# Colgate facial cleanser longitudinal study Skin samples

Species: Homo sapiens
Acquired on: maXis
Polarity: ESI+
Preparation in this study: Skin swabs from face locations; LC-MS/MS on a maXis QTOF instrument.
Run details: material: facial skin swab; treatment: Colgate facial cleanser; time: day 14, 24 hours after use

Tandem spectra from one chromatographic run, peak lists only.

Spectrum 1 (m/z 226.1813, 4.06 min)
        mz         RA
---------------------
    97.098         14
   109.068         17
   111.081         18
   131.085         19
   137.135         12
   153.053          9
   163.150         33
   165.132         10
   173.131         13
   180.172         14
   207.128         14
   208.168         16
   208.974          3
   209.188         15
   226.183        100

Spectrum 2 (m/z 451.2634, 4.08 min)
        mz         RA
---------------------
   162.068          5
   175.075          5
   177.129          7
   185.090          5
   209.078         11
   213.088          5
   221.140          7
   245.140          5
   251.128         15
   252.127         10
   261.097          4
   265.097          8
   277.086          5
   280.150          5
   281.138          5
   291.155          7
   293.170          5
   299.161         12
   309.173         30
   335.178         20
   345.031          5
   360.186          5
   365.225          5
   375.202          6
   377.201          7
   393.224          7
   401.138          6
   406.299          5
   417.267          7
   432.238          5
   434.188          6
   435.312          5
   448.305          9
   449.256         30
   449.301          7
   451.264        100

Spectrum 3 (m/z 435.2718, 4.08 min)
        mz         RA
---------------------
   118.063          5
   123.047          5
   124.076          4
   140.059          4
   141.089          5
   167.069          4
   171.098          5
   177.053          8
   195.099          4
   199.089          4
   209.076          4
   225.077          4
   233.071          4
   251.138          4
   251.167          4
   277.083          6
   299.151          4
   309.201          5
   319.148          4
   329.168          4
   335.186          9
   347.235          4
   377.224          6
   378.245          4
   401.200          4
   402.216          4
   412.279          4
   415.257          4
   417.216          3
   418.239          5
   418.267          5
   419.242          6
   420.232          4
   433.223          7
   433.266          9
   435.271        100

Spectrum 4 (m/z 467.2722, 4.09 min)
        mz         RA
---------------------
    97.063          4
    99.049          4
   105.068          3
   107.047          3
   112.077          3
   117.055          3
   156.072          3
   167.084          3
   180.094          3
   194.112          4
   203.130          4
   211.125          3
   230.140          3
   233.118          3
   247.154          3
   251.131          5
   261.111          3
   280.162          3
   293.135          3
   294.173          3
   297.187          4
   303.104          3
   307.164          3
   309.166          3
   316.161          3
   331.123          3
   351.188          5
   367.216          4
   431.248          4
   435.207          3
   448.235          3
   449.064          4
   449.269         17
   450.284          5
   465.257         18
   467.276        100

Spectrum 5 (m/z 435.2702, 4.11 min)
        mz         RA
---------------------
   137.063          3
   148.043          3
   149.096          3
   161.061          6
   173.141          6
   177.044          6
   180.061          4
   233.137          3
   238.122          4
   246.087          3
   251.132          8
   257.084          3
   265.072          5
   285.105          5
   285.726          4
   289.068          7
   293.212          4
   299.205          4
   302.202          6
   304.238          3
   309.183          4
   329.172          6
   335.188          3
   351.210          3
   360.207          6
   361.163          5
   370.250          4
   377.193          8
   379.262          5
   391.200          4
   417.261          8
   419.265          3
   420.253          3
   433.238         14
   433.253         15
   435.271        100

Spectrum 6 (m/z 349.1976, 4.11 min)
        mz         RA
---------------------
    97.099          3
   121.064          9
   125.129          8
   163.070          5
   163.103          6
   166.081         11
   178.780          3
   191.106          5
   196.124          9
   209.118         10
   209.150         14
   211.130          6
   215.123          9
   220.992          4
   259.208          9
   263.198          9
   272.158          9
   273.075         11
   291.154         27
   293.203         11
   294.214         17
   313.269         13
   315.193          9
   331.181         12
   332.196          9
   333.209         12
   333.305          7
   334.203          5
   346.831          3
   347.189         13
   349.195        100

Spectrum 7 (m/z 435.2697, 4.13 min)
        mz         RA
---------------------
   102.065          6
   125.099          3
   165.078          3
   177.094          4
   181.049          3
   185.156          3
   197.082          4
   200.109          3
   208.068          4
   209.086          3
   209.122          3
   221.122          5
   232.147          3
   254.146          4
   260.162          4
   272.151          4
   292.198          4
   303.182          3
   304.214          3
   317.139          3
   319.150          4
   329.097          5
   333.204          3
   339.212          4
   355.201          4
   367.122          5
   377.195          5
   397.238          3
   399.146          5
   401.271          5
   415.296          3
   416.252          3
   418.268          5
   419.262          4
   433.253         32
   435.272        100

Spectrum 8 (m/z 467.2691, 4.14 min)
        mz         RA
---------------------
    93.044          5
   117.073          6
   121.029          5
   123.038          7
   128.078          6
   139.050          5
   139.112         10
   141.060          4
   157.119          4
   182.125          5
   207.097          4
   235.221          4
   237.082          5
   251.089          5
   255.150          4
   259.161          4
   261.113          9
   265.102          4
   276.080          6
   311.225          6
   332.075          4
   365.188          4
   387.206          6
   405.238          4
   407.202          6
   413.191          5
   429.255          5
   448.253          8
   449.267         25
   450.261          8
   450.303          9
   464.276          4
   465.198          5
   465.255         23
   465.302          7
   467.274        100

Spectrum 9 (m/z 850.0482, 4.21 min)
        mz         RA
---------------------
    95.055          5
   147.114          4
   188.084          5
   208.067          6
   213.113          7
   227.929          7
   229.074          4
   250.919          5
   256.963          5
   267.914          4
   307.156          5
   315.111          4
   318.949          4
   340.920          5
   356.134          6
   357.128          6
   358.136          9
   387.146          4
   411.194          5
   417.159          5
   419.976          5
   475.310          5
   479.245          5
   487.280          4
   510.371          4
   523.297          5
   523.951          4
   583.964          7
   655.722          5
   655.981          8
   675.980         22
   676.994          8
   807.996        100
   809.008         18
   848.238          5
   850.039         22

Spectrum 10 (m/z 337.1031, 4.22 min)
        mz         RA
---------------------
    85.029         15
   143.104         17
   161.127         15
   179.098         18
   183.108         16
   183.144         22
   189.160         10
   207.140          6
   211.073         15
   213.039         15
   222.115         14
   271.182         16
   273.108         13
   291.189         11
   303.255          3
   317.206         17
   317.250         10
   318.200         12
   321.169         17
   321.724          6
   335.165         22
   335.218         46
   337.100        100

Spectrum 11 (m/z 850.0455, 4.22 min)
        mz         RA
---------------------
   107.087          7
   163.083          8
   167.073         15
   179.104         11
   207.065          8
   225.069          7
   229.160          9
   236.952          6
   255.100          6
   267.121          7
   273.137          9
   288.009          6
   319.153          9
   337.176         10
   339.948          7
   345.977          6
   359.955          8
   363.231          8
   378.067          7
   387.194          6
   396.102          8
   416.145          6
   427.198          8
   431.947          7
   449.329          6
   453.148          6
   539.285          7
   563.958         17
   571.209          9
   603.145          9
   637.396          7
   649.306          6
   675.977         19
   676.988          7
   808.010        100
   808.992         14

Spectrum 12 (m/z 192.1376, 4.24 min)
        mz         RA
---------------------
    93.065         19
   119.047         49
   165.119         15
   175.002         18
   175.146         17
   192.134        100

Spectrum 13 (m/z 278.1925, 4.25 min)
        mz         RA
---------------------
    91.051         37
   135.111         53
   148.118         29
   150.074         43
   166.079         44
   205.098         44
   206.097         40
   216.065         45
   218.097         40
   233.123        100
   234.128         36
   251.140         36
   255.026         30
   257.022         13

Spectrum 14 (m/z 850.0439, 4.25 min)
        mz         RA
---------------------
    97.069          8
   169.072          8
   193.092         11
   209.083         12
   211.096          8
   226.072          9
   230.161          7
   244.163          6
   247.931         11
   257.037          6
   262.088          8
   264.146          7
   299.921          8
   319.158         10
   339.939         12
   349.996          9
   359.222          7
   361.258          8
   382.189          6
   382.220          7
   385.127          9
   401.163          6
   412.165          6
   418.165          9
   488.170          7
   523.951          9
   546.291          7
   562.135          6
   564.984          7
   569.120          7
   627.936          8
   675.985         10
   807.999        100
   809.008         10
   847.319          9
   850.044         42

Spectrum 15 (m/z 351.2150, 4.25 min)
        mz         RA
---------------------
    94.940          4
   102.048         18
   137.095         18
   161.131          9
   169.082         12
   179.104         16
   211.106         13
   234.085         11
   249.078          9
   251.246         13
   259.204         10
   271.071          9
   281.743          4
   306.083          9
   306.202         10
   309.050          9
   313.211         11
   331.163         15
   333.200          8
   335.221         12
   349.203         31
   351.212        100

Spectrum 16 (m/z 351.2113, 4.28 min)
        mz         RA
---------------------
   123.085         21
   164.073         19
   174.097          8
   175.145         13
   183.110         19
   187.115         15
   233.981         21
   259.197         14
   261.214          7
   273.148         14
   273.179         14
   281.090          3
   287.158         14
   287.192         20
   289.182         14
   291.167         11
   291.198         13
   292.121         10
   313.083         10
   332.189         12
   333.130         14
   333.162         15
   333.199         22
   334.233         13
   335.120          9
   349.192         84
   349.268          8
   351.213        100

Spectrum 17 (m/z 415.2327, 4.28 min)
        mz         RA
---------------------
   123.043         11
   125.098          7
   147.120          6
   161.057          7
   167.071         17
   171.105         13
   173.096         11
   175.065          6
   181.047         22
   184.074          9
   191.071         12
   193.040          8
   193.079          8
   200.192          7
   213.106          8
   227.131         13
   228.121          7
   233.109          6
   249.091         10
   302.170         10
   305.210         11
   321.101          8
   324.247          7
   332.226          6
   335.210          9
   351.153          8
   351.237          9
   363.252         11
   379.250          7
   396.321          7
   397.212          8
   397.238          6
   398.219          9
   413.264         10
   413.308          6
   415.232        100

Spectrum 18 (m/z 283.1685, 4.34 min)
        mz         RA
---------------------
   101.058         12
   107.051         50
   121.068         14
   125.088         14
   153.128          9
   183.106          9
   189.098          7
   189.126         16
   195.168          8
   226.143          8
   239.122         10
   243.229         14
   258.912          9
   263.123         11
   263.156         14
   265.241         21
   276.134          9
   283.165        100

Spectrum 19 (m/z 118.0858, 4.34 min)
        mz         RA
---------------------
   117.065         16
   118.084        100

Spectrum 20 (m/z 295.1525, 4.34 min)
        mz         RA
---------------------
   133.107         28
   135.087         32
   181.093         35
   223.154         26
   229.991         23
   231.126         11
   234.024         23
   248.171         16
   249.180         16
   251.097         15
   259.195         23
   275.185         11
   277.182         42
   277.217         25
   291.314          5
   293.132         44
   293.203         20
   295.150        100

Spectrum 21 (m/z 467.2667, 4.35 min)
        mz         RA
---------------------
   117.021         13
   120.083         17
   121.037         37
   156.075         13
   162.059         15
   164.088         22
   165.087         13
   169.077         19
   174.143         15
   179.058         13
   183.105         26
   188.083         22
   207.103         17
   217.105         17
   224.102         15
   249.164         24
   249.191         14
   251.121         33
   251.201         15
   257.081         17
   263.129         13
   266.157         16
   267.118         19
   277.149         15
   284.252         13
   294.207         17
   309.799         17
   323.178         28
   340.178         16
   381.197         14
   407.134         14
   431.225         15
   449.269         23
   465.256        100
   465.308         23
   465.338         15

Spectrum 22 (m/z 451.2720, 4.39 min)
        mz         RA
---------------------
   101.055         40
   117.038         19
   118.087         24
   123.044         19
   155.075         22
   169.089         21
   183.110         20
   193.083         20
   193.127         16
   203.140         29
   211.134         16
   212.132         20
   225.146         23
   229.059         18
   250.116         17
   250.149         17
   251.119         21
   264.181         15
   268.154         39
   277.139         26
   298.168         20
   300.090         16
   306.171         30
   310.163         23
   327.217         16
   335.181         20
   350.207         15
   351.211         35
   367.202         18
   374.211         15
   393.221         16
   433.274         19
   434.266         17
   435.242         17
   449.252        100
   449.314         21

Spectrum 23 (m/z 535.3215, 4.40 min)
        mz         RA
---------------------
    89.057          6
   143.110         15
   145.031          7
   153.091          7
   169.084         10
   180.108         11
   192.079          6
   196.033          9
   201.127          6
   231.167          8
   259.138         11
   265.135          7
   275.172          7
   295.189          8
   309.161          8
   311.150          8
   333.167          6
   334.164          7
   359.263          7
   363.231          7
   365.190          9
   367.216          7
   381.194         10
   386.165          7
   397.940          6
   399.255         14
   403.043          7
   419.155          9
   457.248         10
   483.279          9
   517.311          9
   532.289          6
   532.390          6
   533.237         11
   533.292         32
   535.322        100

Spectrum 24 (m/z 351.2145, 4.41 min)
        mz         RA
---------------------
    99.040          2
   101.060          6
   159.081          9
   165.094          9
   181.120         10
   189.095          5
   189.135         11
   199.169          4
   208.136          7
   224.074          6
   239.088          9
   251.122          5
   255.199          7
   263.168          7
   267.153          5
   291.163          8
   292.954          3
   294.143          5
   299.240          6
   304.231          6
   308.111          6
   317.031          6
   332.215          7
   333.186          7
   333.255          5
   334.221          7
   349.161          4
   349.207         23
   349.260          2
   351.211        100

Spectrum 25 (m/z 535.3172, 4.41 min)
        mz         RA
---------------------
   105.067         14
   118.083         10
   171.119         13
   175.099         13
   177.058         13
   177.110         10
   201.094         17
   229.154         12
   235.113         12
   271.170         10
   283.162         14
   289.128         28
   304.105         11
   309.166         26
   333.170         11
   373.243         15
   377.192         12
   386.187         11
   391.176         12
   403.254         11
   412.985         18
   414.197         12
   416.257         11
   417.212         11
   419.253         24
   421.254         10
   433.326         13
   489.278         10
   501.325         11
   517.294         10
   518.333         11
   532.277         11
   532.308         11
   533.187         12
   533.308         55
   535.322        100

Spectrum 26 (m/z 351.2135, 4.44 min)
        mz         RA
---------------------
   105.065          5
   127.109         14
   180.104         12
   213.149         16
   235.040         12
   244.163         11
   246.149         10
   247.123         15
   253.116         11
   283.184         11
   285.140         12
   300.137         11
   300.250          5
   311.199         15
   315.173         10
   315.205         11
   315.230         11
   317.171          5
   332.194         11
   333.146          4
   333.181          6
   335.208         13
   339.123         15
   349.206         31
   349.293          6
   351.212        100

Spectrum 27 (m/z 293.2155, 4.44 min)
        mz         RA
---------------------
   117.997         28
   150.129         28
   214.083         71
   221.163         47
   239.163         32
   245.207         26
   247.206         26
   259.223          8
   275.165         33
   275.203         49
   277.209         57
   289.835         13
   291.187         71
   291.248        100

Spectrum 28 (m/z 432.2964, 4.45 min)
        mz         RA
---------------------
   118.050         59
   121.044         17
   140.050         30
   165.095         21
   173.019         28
   193.120         25
   202.062         36
   206.074         20
   208.136         21
   211.166         22
   218.134         32
   237.218         17
   241.183         21
   255.230        100
   257.159         17
   260.209         19
   293.208         24
   295.158         24
   295.236         24
   297.072         18
   313.200         17
   317.181         33
   319.203         28
   321.232         21
   329.168         17
   333.197         18
   333.289         21
   339.259         21
   362.204         17
   375.212         24
   395.295         46
   399.255         20
   409.730         38
   415.256         21
   430.239         29
   432.292         54

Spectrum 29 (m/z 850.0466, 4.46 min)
        mz         RA
---------------------
   159.126         12
   184.066          8
   207.066         13
   217.078          9
   228.917          8
   236.958         10
   243.137          8
   245.931          7
   267.035          8
   275.157         15
   275.945         10
   301.108          7
   339.935         10
   347.217          7
   357.955          7
   368.200          7
   405.278          7
   411.218          9
   413.183          8
   431.958          7
   451.943          8
   455.267          7
   468.287          7
   471.959          7
   511.333         10
   518.265          8
   543.947         10
   543.981          8
   635.954         12
   655.976         14
   675.341          8
   675.989         12
   808.004        100
   809.009         28
   810.006         12
   850.044         30

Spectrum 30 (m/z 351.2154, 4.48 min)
        mz         RA
---------------------
    85.065         58
   101.060         52
   109.065         61
   125.096         49
   137.098         36
   161.086         54
   187.110         15
   211.141         56
   225.106         69
   252.167         46
   259.177         39
   271.128         43
   277.184         63
   287.205         48
   289.247         24
   304.197         43
   307.254         41
   311.168         30
   331.266         46
   334.215         47
   343.961         18
   345.949         14
   349.194        100

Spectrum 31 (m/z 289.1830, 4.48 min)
        mz         RA
---------------------
    91.049          5
    93.069         21
   107.085         14
   109.097         38
   119.084         19
   161.094         20
   171.137         29
   191.068         14
   191.104         18
   211.130         12
   213.073         12
   215.035         14
   217.776         15
   229.137         17
   245.180         17
   253.161         21
   271.167        100
   272.162         19
   287.127         23

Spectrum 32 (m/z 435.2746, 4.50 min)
        mz         RA
---------------------
   109.062         27
   121.062         15
   125.053         15
   143.109         11
   159.130         13
   172.105         16
   176.085         16
   179.148         15
   183.101         16
   189.165         19
   233.159         19
   235.155         16
   237.164         18
   245.189         13
   251.123         13
   254.241         15
   255.231         12
   259.163         15
   279.193         12
   285.173         15
   291.163         12
   295.219         18
   311.218         12
   317.165         26
   350.197         13
   355.201         15
   359.223         20
   363.324         12
   377.246         14
   383.342         15
   389.237         15
   398.145         16
   399.254         25
   417.248         17
   433.213         22
   433.256        100

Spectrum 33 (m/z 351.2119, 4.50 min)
        mz         RA
---------------------
    97.067         26
   131.069         28
   137.096         23
   139.052         30
   157.045         27
   164.102         22
   169.120         23
   173.117         20
   197.131         25
   205.135         24
   211.111         22
   254.143         19
   299.077         12
   303.183         19
   313.190         18
   333.109         16
   333.302         30
   335.165         20
   347.239         12
   349.201        100

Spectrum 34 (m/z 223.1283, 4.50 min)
        mz         RA
---------------------
   125.026         16
   181.051          5
   207.138          6
   221.071         13
   223.127        100

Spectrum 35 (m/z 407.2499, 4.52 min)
        mz         RA
---------------------
    91.056         12
    93.066          5
    95.051          7
   107.083          6
   121.040          6
   139.047         18
   153.095          7
   165.097          7
   173.020          7
   173.146          5
   175.125          5
   181.077          6
   183.100          7
   187.069          5
   189.123          8
   189.164          8
   193.096          7
   215.176          6
   219.146          6
   227.124          5
   265.138          6
   283.154          8
   299.181          5
   303.188          6
   307.153          7
   321.223          4
   340.009          6
   341.203          6
   345.192          8
   349.248          5
   373.235          5
   388.238         11
   389.251          9
   390.238         15
   391.246          5
   407.251        100

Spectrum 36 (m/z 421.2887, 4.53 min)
        mz         RA
---------------------
    81.069          6
   115.075          6
   167.067          4
   176.105          6
   197.122          6
   203.123          5
   204.073          4
   221.119          4
   234.183          2
   239.128          4
   280.158          3
   282.143          3
   296.105          4
   296.162          3
   311.130          2
   315.183          1
   347.264          3
   355.204          4
   361.134          4
   364.150          2
   372.214          3
   385.244          4
   391.355          4
   401.132          2
   402.271          5
   403.161          5
   403.244          3
   403.301          4
   405.276          4
   417.839          2
   419.246         16
   419.272         21
   421.288        100

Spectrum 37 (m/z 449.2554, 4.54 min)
        mz         RA
---------------------
    93.043          6
    95.045          8
   109.064          9
   120.087         14
   127.068          6
   137.055         15
   163.115          8
   168.019          6
   174.062          7
   187.102          8
   189.125          9
   193.124         11
   195.112          6
   210.157          6
   213.145          7
   217.147          7
   219.088          9
   235.164          6
   240.086          7
   243.156          8
   245.105          6
   259.156          8
   275.026          6
   293.203          7
   299.090          9
   308.195          8
   311.091          6
   321.172          7
   335.233          7
   345.167         10
   369.136          7
   369.169          6
   395.267          6
   431.246         15
   447.246          9
   449.262        100

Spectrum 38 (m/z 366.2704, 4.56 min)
        mz         RA
---------------------
    93.069         24
    99.041         19
   107.048         23
   121.098         10
   123.038         15
   138.133         16
   146.058         26
   160.073         14
   162.102         13
   173.099         16
   177.085         17
   197.085          9
   201.161         21
   235.133         12
   267.132         21
   276.143          3
   283.152         11
   283.234         14
   292.075         14
   293.119         12
   304.212         14
   313.246          9
   317.208         11
   318.175         21
   319.153         12
   325.090         10
   331.184         16
   347.140         11
   348.249        100
   349.201         10
   349.242         14
   349.269         11
   350.298         16

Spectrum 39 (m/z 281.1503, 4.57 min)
        mz         RA
---------------------
    81.067         37
    94.072         55
   107.042         51
   121.064         45
   127.138         14
   133.067         81
   155.145         43
   167.100         32
   171.120         55
   187.107         28
   193.065         36
   205.126         25
   211.079        100
   225.083         15
   237.241         12
   240.022         19
   240.101         47
   257.835         26
   261.177         65
   263.162         64
   264.175         55
   279.120         36

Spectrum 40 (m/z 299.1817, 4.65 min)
        mz         RA
---------------------
    93.072         15
   114.133         15
   124.098         15
   170.061         13
   171.111          9
   201.178         10
   236.130         10
   257.245         21
   270.101          9
   276.256         10
   284.233          4
   299.183        100
